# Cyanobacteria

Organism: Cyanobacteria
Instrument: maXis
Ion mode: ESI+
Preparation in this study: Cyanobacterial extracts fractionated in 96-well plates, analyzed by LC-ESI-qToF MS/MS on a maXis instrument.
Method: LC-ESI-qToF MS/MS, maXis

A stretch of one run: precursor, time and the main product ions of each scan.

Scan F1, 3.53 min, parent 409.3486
111.042 6
149.096 7
179.068 7
189.125 7
194.127 7
195.106 7
221.082 7
223.127 17
279.152 10
307.184 6
331.148 6
333.164 8
363.173 34
364.175 8
389.190 15
390.205 10
393.229 9
407.203 100

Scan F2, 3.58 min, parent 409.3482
139.081 9
195.099 14
221.076 14
235.128 13
277.142 10
293.141 12
295.154 15
303.154 10
305.132 10
329.175 12
363.178 58
364.180 17
375.220 10
389.192 37
390.195 20
391.208 13
393.226 13
407.204 100

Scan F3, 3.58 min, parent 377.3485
121.065 7
137.093 10
143.075 8
147.113 10
147.132 8
149.099 8
189.093 8
191.068 7
195.116 11
217.048 9
229.059 9
235.122 9
259.167 12
333.219 8
359.197 7
374.198 8
375.099 7
375.213 100

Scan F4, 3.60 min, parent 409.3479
121.064 14
151.037 8
171.077 10
208.139 10
221.076 14
223.132 9
231.134 10
277.144 8
279.159 13
283.178 8
335.173 10
347.187 10
363.175 22
364.178 12
365.195 8
389.192 29
393.222 14
407.205 100

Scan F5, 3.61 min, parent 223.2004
105.074 86
137.094 75
138.038 78
138.968 98
140.146 92
149.130 81
150.097 81
153.024 75
159.074 77
165.057 84
169.040 75
173.045 100
177.055 83
185.073 88
190.074 80
192.087 77
201.104 88
213.993 73

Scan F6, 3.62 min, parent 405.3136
131.050 39
151.076 36
195.133 32
209.117 34
223.128 52
229.121 35
283.119 32
313.098 36
335.129 34
335.224 48
349.215 34
361.200 34
361.241 32
363.175 45
363.218 53
389.193 100
390.202 89
403.241 76

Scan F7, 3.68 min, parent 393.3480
154.057 5
155.106 5
205.084 13
207.102 7
263.162 7
292.160 6
313.183 5
317.170 5
331.223 6
337.198 5
345.167 5
347.183 28
348.188 13
349.198 16
375.213 15
376.217 6
377.235 9
391.210 100

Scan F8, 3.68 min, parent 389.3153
175.074 45
181.088 49
190.098 46
197.097 50
200.117 48
207.122 53
207.150 59
209.119 52
232.056 45
237.116 50
253.189 47
263.122 45
273.194 50
313.133 50
314.190 48
317.175 48
347.184 100
375.221 85

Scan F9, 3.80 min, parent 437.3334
131.049 76
165.135 82
183.042 84
191.107 86
199.107 77
210.069 70
230.128 69
296.164 78
315.823 72
329.093 80
355.202 72
361.152 76
363.185 81
372.985 74
377.092 97
419.248 88
434.289 96
435.229 100

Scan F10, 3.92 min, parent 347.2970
145.074 12
150.104 12
153.066 13
165.118 12
180.073 11
181.079 16
185.136 10
203.070 10
207.059 12
207.136 13
208.116 10
219.137 12
249.143 11
269.074 13
271.131 23
329.174 14
345.168 100
345.244 22

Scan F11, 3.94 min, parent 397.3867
205.093 12
209.113 62
211.133 12
223.131 16
235.131 16
243.174 15
253.113 14
262.157 16
309.167 100
310.171 12
315.187 18
319.152 12
357.129 12
362.205 13
362.252 16
363.249 22
379.246 31
395.234 39

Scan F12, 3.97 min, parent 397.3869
122.108 45
165.051 40
179.147 39
208.104 42
209.116 65
249.150 45
309.165 100
310.170 48
321.204 39
324.163 40
331.185 39
336.966 44
337.145 41
347.189 39
349.164 41
370.686 43
377.224 40
395.267 49

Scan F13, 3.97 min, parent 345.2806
93.073 80
109.072 86
135.083 65
147.038 59
163.165 72
165.085 62
199.144 57
209.047 59
245.188 64
251.169 59
256.129 65
301.148 64
304.190 70
305.180 61
310.125 62
343.112 74
343.182 100
343.212 95

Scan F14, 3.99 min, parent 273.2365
92.055 31
100.974 34
107.084 32
125.097 43
135.086 72
136.084 32
141.056 33
153.132 34
157.100 42
168.063 32
185.135 36
196.112 31
209.067 32
213.082 32
229.134 35
240.157 33
271.081 61
271.130 100

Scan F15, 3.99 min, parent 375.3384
163.112 11
177.165 11
186.135 12
211.120 11
233.118 11
241.127 13
249.145 12
259.175 12
275.172 12
277.225 11
277.872 11
314.160 13
316.096 11
318.865 11
333.286 11
337.258 13
370.160 12
373.198 100

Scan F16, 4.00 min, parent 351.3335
153.105 14
161.098 24
181.088 13
197.150 16
203.143 15
233.169 13
243.170 18
273.150 42
274.146 15
287.166 22
289.179 45
293.209 19
305.175 27
332.198 13
336.276 13
349.109 16
349.187 27
349.235 100

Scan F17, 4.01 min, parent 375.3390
128.058 7
149.031 9
151.115 7
181.125 8
195.073 8
197.135 7
199.121 7
206.102 8
217.934 7
223.087 7
265.180 8
270.171 7
313.177 10
321.244 12
331.184 7
331.225 10
373.161 12
373.198 100

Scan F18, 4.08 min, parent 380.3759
166.085 71
176.076 46
179.075 51
233.124 56
239.144 51
246.042 48
251.125 46
251.169 52
257.132 48
263.181 46
277.169 51
277.219 56
279.167 72
297.195 46
304.172 49
317.892 44
378.177 53
378.239 100

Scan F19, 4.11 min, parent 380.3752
109.099 21
119.049 25
159.088 30
169.102 22
227.042 25
232.109 24
235.111 24
237.105 23
245.166 24
247.070 23
257.093 22
275.168 23
279.093 37
298.183 32
301.149 23
312.226 24
339.361 22
378.230 100

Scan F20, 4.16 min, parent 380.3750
109.096 61
155.088 56
163.068 57
163.106 56
184.102 71
202.168 59
203.091 61
208.108 65
228.089 70
278.173 58
279.120 65
311.365 59
341.233 66
345.248 61
374.122 59
377.226 62
378.162 66
378.229 100

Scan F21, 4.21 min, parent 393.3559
109.064 16
149.017 15
205.082 88
206.087 16
223.130 70
224.131 26
233.149 32
275.164 16
291.154 19
305.172 41
306.174 19
317.170 19
318.177 18
333.203 15
347.181 94
375.212 41
391.153 21
391.207 100

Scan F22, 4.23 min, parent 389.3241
149.021 72
151.009 56
205.079 62
215.071 54
221.093 58
223.131 78
277.216 58
292.194 59
303.153 74
305.173 100
318.177 72
319.227 87
334.132 56
347.182 99
353.249 53
357.187 54
375.219 58
387.214 60

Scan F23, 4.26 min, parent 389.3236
109.898 18
149.022 24
205.087 64
223.134 46
233.153 36
251.124 36
253.181 21
273.185 29
291.156 27
303.155 23
305.169 25
317.175 24
319.226 57
337.236 26
347.179 100
355.193 20
359.179 21
387.177 28

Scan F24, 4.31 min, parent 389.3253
93.069 23
95.095 22
167.104 30
205.083 49
223.131 37
225.180 25
233.152 31
265.137 27
280.123 26
291.158 38
294.190 23
317.169 25
318.181 25
320.232 27
331.250 22
347.182 100
376.232 23
387.167 27

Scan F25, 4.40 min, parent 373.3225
91.057 37
123.088 28
137.095 28
147.060 28
152.124 26
175.079 29
188.108 29
193.083 34
210.153 29
216.116 28
248.166 26
250.160 29
255.151 27
287.158 33
291.253 29
311.169 29
371.182 100
371.213 68

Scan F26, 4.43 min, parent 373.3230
111.082 30
166.089 32
172.056 34
189.049 35
205.124 46
219.163 28
242.193 31
245.110 29
249.151 29
264.154 29
272.862 31
289.700 30
291.188 41
308.958 35
319.229 33
339.266 30
371.179 100
371.219 57

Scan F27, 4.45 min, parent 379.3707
125.103 10
161.132 12
165.092 8
169.016 8
189.089 13
193.124 8
235.131 14
276.208 9
282.905 9
297.183 13
317.206 10
331.190 9
335.188 9
335.213 8
337.158 8
361.237 12
363.248 9
377.227 100

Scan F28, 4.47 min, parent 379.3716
125.101 10
137.130 10
149.096 14
151.075 10
185.091 10
193.080 10
203.105 10
249.148 10
252.134 10
263.165 11
271.169 18
290.181 10
297.184 13
331.194 16
332.193 12
335.217 10
365.170 11
377.229 100

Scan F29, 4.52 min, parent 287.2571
101.056 59
121.103 76
125.152 67
144.104 76
151.115 67
156.108 62
169.130 71
175.068 57
187.081 68
189.158 66
207.179 64
220.935 100
245.060 68
245.219 61
256.087 68
266.988 68
285.277 82
285.306 87

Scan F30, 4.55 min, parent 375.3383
93.087 11
127.085 11
133.101 11
187.073 20
189.089 14
191.101 14
233.114 14
279.157 12
283.090 12
288.928 18
327.160 14
331.184 31
333.207 12
339.263 13
345.182 11
355.194 16
359.213 15
373.200 100

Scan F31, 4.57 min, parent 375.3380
137.065 9
151.115 9
221.154 9
222.105 10
229.125 9
245.154 9
268.966 9
275.123 9
275.156 9
306.192 10
329.237 9
331.188 20
331.959 9
359.222 9
360.225 11
365.168 10
373.198 100
373.258 15

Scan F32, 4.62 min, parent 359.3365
111.003 56
126.069 49
136.045 56
177.121 43
187.147 91
193.095 43
212.938 50
220.924 44
234.165 48
279.131 63
279.158 47
289.109 59
291.232 61
302.216 44
315.747 53
317.099 55
343.223 49
357.202 100

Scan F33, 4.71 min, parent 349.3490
97.064 63
107.083 55
129.072 64
159.081 60
163.076 57
167.093 59
175.112 62
185.079 57
225.116 61
249.153 63
266.895 57
277.184 76
305.172 99
306.914 61
324.792 72
335.223 64
347.188 100
347.250 56

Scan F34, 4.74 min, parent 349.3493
109.075 26
123.047 31
157.088 27
165.093 34
203.089 28
247.184 31
285.225 27
289.175 32
289.929 34
290.078 29
291.105 28
305.177 71
333.204 39
335.218 90
347.045 32
347.166 29
347.216 100
347.264 42

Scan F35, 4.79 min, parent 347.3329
150.946 44
153.088 46
163.112 54
200.142 45
202.129 42
211.034 38
221.886 42
225.911 48
230.984 40
237.038 46
247.092 50
249.184 38
256.139 41
267.139 42
282.907 40
287.158 38
295.230 58
345.185 100

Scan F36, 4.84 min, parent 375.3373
167.103 3
185.979 4
193.059 3
219.176 3
221.119 6
247.989 5
248.067 4
252.120 3
256.171 3
287.131 3
289.174 18
295.194 4
299.165 3
303.188 3
317.181 5
331.179 4
371.934 3
373.199 100

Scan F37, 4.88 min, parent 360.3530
135.933 77
149.092 74
189.085 83
214.101 86
225.089 84
234.128 72
236.185 97
278.193 77
282.205 74
285.218 77
289.220 91
296.196 91
307.231 72
311.796 77
328.206 100
353.151 80
358.149 72
358.209 75

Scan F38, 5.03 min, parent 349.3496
135.117 46
211.086 72
215.135 50
233.159 78
234.920 50
254.101 46
267.159 45
289.178 100
295.188 90
305.182 71
307.194 72
309.996 44
322.089 46
325.139 43
331.169 46
335.220 44
347.183 70
347.218 99

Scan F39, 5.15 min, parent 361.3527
148.112 4
179.113 4
186.133 4
191.104 4
195.099 3
215.057 4
270.162 3
282.907 4
288.169 4
289.938 3
297.952 4
304.982 4
315.227 4
317.210 4
337.032 3
337.069 4
349.957 3
359.219 100

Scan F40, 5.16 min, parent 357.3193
147.082 62
151.049 60
161.151 63
165.126 52
171.135 63
173.127 100
197.080 57
199.116 57
239.173 52
244.016 57
258.194 59
270.866 56
276.194 56
291.180 56
295.142 55
303.229 60
325.111 55
355.191 68

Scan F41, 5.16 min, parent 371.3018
136.094 71
155.106 64
156.898 77
157.098 64
159.122 100
173.095 77
189.071 86
193.128 69
197.133 75
215.159 79
223.130 78
268.269 74
307.184 79
313.146 69
329.174 97
348.166 67
369.200 74
369.332 88

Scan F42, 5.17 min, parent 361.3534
110.035 3
198.211 3
199.114 2
223.133 3
224.905 3
227.959 3
238.011 3
257.153 3
275.135 3
275.161 3
276.164 3
282.172 3
301.165 3
302.929 3
303.164 3
316.164 3
353.660 3
359.219 100

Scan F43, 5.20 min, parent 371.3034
137.938 43
140.073 45
153.089 67
159.129 44
161.088 44
167.109 42
187.107 44
193.090 49
193.129 100
223.128 45
247.164 62
271.161 47
289.188 45
313.031 46
319.232 43
328.900 44
329.218 55
369.205 54

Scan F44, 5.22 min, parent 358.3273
135.079 53
137.057 51
147.082 58
159.114 56
171.031 51
200.114 64
257.018 49
273.183 63
275.208 51
289.177 100
297.224 56
298.237 52
299.110 58
301.172 53
313.168 64
315.167 59
321.237 52
351.198 57

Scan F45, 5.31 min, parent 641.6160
164.068 5
181.085 5
201.018 5
230.125 6
289.177 58
290.177 14
306.181 5
329.170 40
330.178 6
337.151 4
348.197 5
352.215 5
373.194 34
374.206 5
375.214 100
376.213 27
377.220 5
621.551 5

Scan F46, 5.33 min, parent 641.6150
195.120 5
205.160 5
216.110 5
255.902 6
288.164 5
289.177 62
290.178 15
300.107 6
315.201 6
329.170 14
330.173 5
373.118 5
373.198 28
374.204 7
375.214 100
376.219 18
377.222 10
435.199 5

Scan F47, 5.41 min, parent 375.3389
158.114 40
177.128 33
192.111 38
204.057 36
208.050 30
223.130 49
240.170 31
264.174 32
265.158 34
287.132 34
290.982 36
298.246 30
305.171 36
315.099 33
319.227 43
329.177 38
373.195 100
373.264 59

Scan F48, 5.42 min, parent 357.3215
116.976 48
133.060 48
157.085 55
189.095 49
211.951 53
241.133 48
279.190 100
288.104 51
289.172 48
290.124 57
295.138 51
296.154 56
299.192 51
313.177 55
322.246 51
337.828 48
355.189 52
355.240 52

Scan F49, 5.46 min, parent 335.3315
113.059 11
125.095 11
153.092 12
159.081 14
165.093 11
199.132 11
217.142 13
233.151 41
247.167 10
253.158 21
271.170 22
272.169 17
273.184 13
289.179 100
290.183 42
291.190 11
333.205 37
333.238 12

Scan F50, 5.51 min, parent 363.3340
110.039 9
115.007 9
123.038 13
151.115 16
154.082 7
158.979 7
159.081 7
177.086 19
178.099 7
192.108 7
205.219 7
257.152 7
267.201 7
275.127 42
281.113 8
343.218 8
361.195 9
361.234 100

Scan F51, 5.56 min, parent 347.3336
132.985 34
153.054 38
203.149 38
207.084 37
216.152 45
223.061 35
268.921 35
285.160 42
287.160 55
298.185 35
305.173 38
308.068 40
327.076 37
330.945 37
331.147 35
345.129 43
345.157 35
345.212 100

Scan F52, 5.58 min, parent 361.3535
111.041 15
143.104 15
147.116 15
149.058 17
151.142 16
158.962 23
175.151 15
223.129 24
226.962 15
237.143 19
240.124 20
263.121 17
265.136 16
275.128 25
275.202 19
303.850 17
315.892 22
359.216 100

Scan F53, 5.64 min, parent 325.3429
109.064 9
121.104 13
123.082 14
127.074 9
149.093 9
151.079 9
173.134 9
203.081 9
237.147 11
261.188 16
277.211 10
279.111 9
279.195 100
280.194 14
285.292 9
307.227 48
308.225 11
313.661 10

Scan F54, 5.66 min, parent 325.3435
105.072 10
109.065 8
111.100 7
123.078 13
127.072 8
167.126 9
185.138 7
189.131 9
243.174 7
261.193 11
267.080 7
267.266 7
268.106 8
277.183 7
277.219 7
279.194 100
285.275 11
307.226 53

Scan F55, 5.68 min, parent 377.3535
149.054 13
158.969 11
189.087 37
193.080 10
194.129 14
203.099 12
234.157 48
234.192 11
235.132 16
235.162 15
249.143 11
291.152 14
292.170 10
297.179 16
331.186 14
331.227 13
359.207 13
375.213 100

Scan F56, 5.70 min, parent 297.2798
95.046 52
135.044 65
157.098 49
158.937 60
161.096 52
162.098 100
171.117 51
177.121 66
187.150 55
207.096 54
211.092 57
214.920 47
227.952 64
235.127 61
258.072 56
258.274 74
277.210 50
295.224 90

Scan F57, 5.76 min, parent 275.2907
131.091 11
133.101 14
135.078 38
135.114 13
149.096 11
159.115 19
163.158 11
165.126 13
171.112 12
181.122 28
182.124 12
189.127 12
191.142 100
192.148 38
199.149 12
215.178 14
257.189 17
258.193 9

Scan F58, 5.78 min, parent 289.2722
131.085 51
140.116 49
144.098 52
162.100 75
193.123 51
193.153 59
203.178 54
219.165 52
226.145 49
247.904 69
262.142 55
272.165 56
273.214 100
287.103 51
287.150 51
287.311 55

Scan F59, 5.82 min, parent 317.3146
111.116 7
121.103 8
131.091 7
139.109 7
155.064 7
157.092 7
173.134 7
179.014 7
181.163 7
217.051 8
243.171 7
246.115 9
275.169 7
288.115 8
289.102 7
315.109 13
315.151 17
315.225 100

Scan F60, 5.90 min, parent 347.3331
117.081 10
125.057 7
157.087 8
178.131 8
201.084 8
215.118 11
227.058 9
231.883 7
237.222 8
256.189 8
279.101 8
284.737 10
286.186 8
290.189 8
303.226 9
345.162 10
345.205 100
345.241 20

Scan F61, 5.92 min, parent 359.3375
97.011 2
158.961 3
185.135 2
188.073 2
192.023 3
200.793 2
224.069 3
224.975 3
226.949 2
237.099 2
263.063 3
275.166 2
290.933 3
301.216 2
316.156 3
322.246 2
337.700 3
357.201 100

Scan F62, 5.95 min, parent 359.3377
157.802 9
189.093 12
195.099 10
195.144 14
219.176 10
221.933 11
231.929 11
238.143 9
253.132 11
277.090 11
279.181 9
279.234 10
280.086 11
289.173 9
306.158 9
316.175 13
321.197 10
357.204 100

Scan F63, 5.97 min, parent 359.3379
147.085 15
169.152 16
171.119 13
177.050 15
201.098 18
233.842 19
247.062 14
247.209 16
257.193 15
265.081 13
270.886 14
275.203 12
288.916 19
298.189 14
331.137 16
336.062 14
357.142 18
357.203 100

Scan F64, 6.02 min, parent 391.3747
129.067 47
143.883 49
149.023 68
163.077 53
193.084 44
219.138 54
235.131 52
263.205 44
293.953 45
301.178 49
311.248 51
341.272 44
366.017 48
372.236 45
373.283 47
388.248 44
389.169 65
389.231 100

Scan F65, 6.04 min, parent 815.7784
223.126 74
226.782 84
226.956 84
305.203 72
335.135 100
353.159 72
377.230 81
381.232 81
421.195 72
435.181 79
479.303 76
665.194 81
764.281 88
783.422 78
804.502 91
811.584 88
813.387 78
813.580 95

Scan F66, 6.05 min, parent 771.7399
109.106 58
133.980 100
147.080 49
175.106 49
260.944 46
265.081 46
280.266 55
283.172 47
371.186 48
399.209 48
400.223 56
440.974 69
441.308 52
502.838 54
521.303 54
530.846 48
593.677 48
769.409 46

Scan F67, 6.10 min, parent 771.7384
145.014 74
147.075 92
204.908 77
223.133 75
226.953 77
352.008 74
359.217 98
371.155 83
377.217 100
392.207 81
393.900 81
459.128 89
618.873 81
637.319 83
651.893 79
686.386 77
730.121 89
767.365 81

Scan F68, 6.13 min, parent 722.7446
121.064 45
133.088 50
147.106 46
149.056 47
161.065 52
208.025 45
247.200 100
277.130 40
291.227 48
387.254 41
393.142 45
401.223 42
419.163 40
442.308 41
510.803 42
540.226 40
636.284 50
705.481 63

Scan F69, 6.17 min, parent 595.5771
153.098 54
156.943 51
191.095 54
243.127 68
257.260 57
293.193 71
301.134 68
313.274 100
315.191 81
331.962 61
337.189 60
337.271 89
403.141 61
462.916 54
574.412 54
575.498 66
579.330 61
593.295 94

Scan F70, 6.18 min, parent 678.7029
151.110 56
156.076 84
177.121 54
212.920 58
251.142 65
272.206 58
315.191 57
323.147 58
349.164 61
359.216 67
377.239 57
385.172 59
395.242 61
504.659 77
509.929 65
575.333 61
629.355 62
675.353 100

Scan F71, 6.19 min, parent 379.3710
191.103 43
223.126 10
234.160 8
235.165 9
249.143 18
250.153 7
251.131 15
255.164 7
263.162 15
269.140 22
291.156 7
297.136 12
301.140 100
302.143 22
359.216 8
361.237 18
362.240 15
377.229 47

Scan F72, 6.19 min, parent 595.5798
190.142 72
199.102 68
235.139 69
256.039 67
269.139 60
275.165 72
286.879 81
302.170 65
314.276 62
319.223 64
337.960 86
338.289 68
341.087 68
347.167 65
359.218 100
360.211 100
387.225 72
576.508 68

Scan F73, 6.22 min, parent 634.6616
139.074 18
205.201 15
243.018 16
275.899 15
293.087 16
301.143 17
315.057 16
345.197 17
359.222 100
365.137 16
365.194 19
367.006 17
377.239 16
529.332 17
570.803 17
617.426 28
619.425 18
632.343 20

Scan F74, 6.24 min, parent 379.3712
190.096 9
191.104 74
192.108 13
193.117 8
194.125 8
235.126 9
249.145 30
250.152 8
263.162 21
275.200 12
291.157 100
292.160 28
301.142 25
317.221 8
319.185 10
361.233 42
362.239 30
377.229 31
